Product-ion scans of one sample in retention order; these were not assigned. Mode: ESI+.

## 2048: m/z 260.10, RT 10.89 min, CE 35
- 130.07 = 100
- 131.09 = 88
- 147.08 = 3
- 214.12 = 7
- 242.12 = 3
- 243.22 = 3

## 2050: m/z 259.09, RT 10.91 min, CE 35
- 130.10 = 100

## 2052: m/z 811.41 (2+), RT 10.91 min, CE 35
- 666.13 = 15
- 680.13 = 50
- 681.04 = 11
- 722.67 = 13
- 736.63 = 100
- 737.47 = 21
- 788.19 = 18
- 793.15 = 7
- 1164.52 = 17
- 1165.55 = 13

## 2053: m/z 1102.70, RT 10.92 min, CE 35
- 485.29 = 26
- 486.24 = 27
- 647.29 = 36
- 648.41 = 37
- 665.28 = 96
- 666.22 = 100
- 892.38 = 22
- 893.48 = 14
- 1044.56 = 25
- 1084.53 = 63

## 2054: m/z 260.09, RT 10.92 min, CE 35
- 84.16 = 5
- 85.18 = 3
- 130.09 = 100
- 131.15 = 96
- 147.21 = 5
- 214.19 = 10
- 232.00 = 5
- 242.12 = 5
- 243.32 = 4

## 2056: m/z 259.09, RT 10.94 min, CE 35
- 130.18 = 100

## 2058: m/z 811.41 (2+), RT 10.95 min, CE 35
- 666.17 = 15
- 680.19 = 50
- 680.99 = 12
- 722.72 = 11
- 736.68 = 100
- 737.38 = 31
- 788.43 = 17
- 793.45 = 8
- 1164.51 = 14
- 1165.55 = 18

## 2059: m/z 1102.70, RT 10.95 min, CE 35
- 485.26 = 24
- 486.26 = 18
- 608.36 = 12
- 647.30 = 20
- 648.37 = 36
- 665.22 = 100
- 666.27 = 94
- 892.31 = 10
- 1044.48 = 34
- 1084.68 = 40

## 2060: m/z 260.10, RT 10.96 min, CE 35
- 84.15 = 2
- 130.12 = 100
- 131.08 = 92
- 147.07 = 3
- 214.03 = 11
- 232.14 = 10
- 242.06 = 5
- 243.15 = 3

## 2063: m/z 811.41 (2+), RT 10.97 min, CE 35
- 666.23 = 9
- 680.14 = 42
- 681.02 = 12
- 722.83 = 13
- 736.29 = 27
- 737.02 = 100
- 788.28 = 21
- 1066.54 = 7
- 1164.62 = 12
- 1165.58 = 17

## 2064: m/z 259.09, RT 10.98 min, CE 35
- 84.17 = 2
- 130.08 = 100

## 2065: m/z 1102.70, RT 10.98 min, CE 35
- 485.35 = 24
- 486.31 = 23
- 647.35 = 33
- 648.32 = 24
- 665.21 = 100
- 666.29 = 82
- 1043.40 = 12
- 1044.32 = 19
- 1083.66 = 23
- 1084.62 = 36
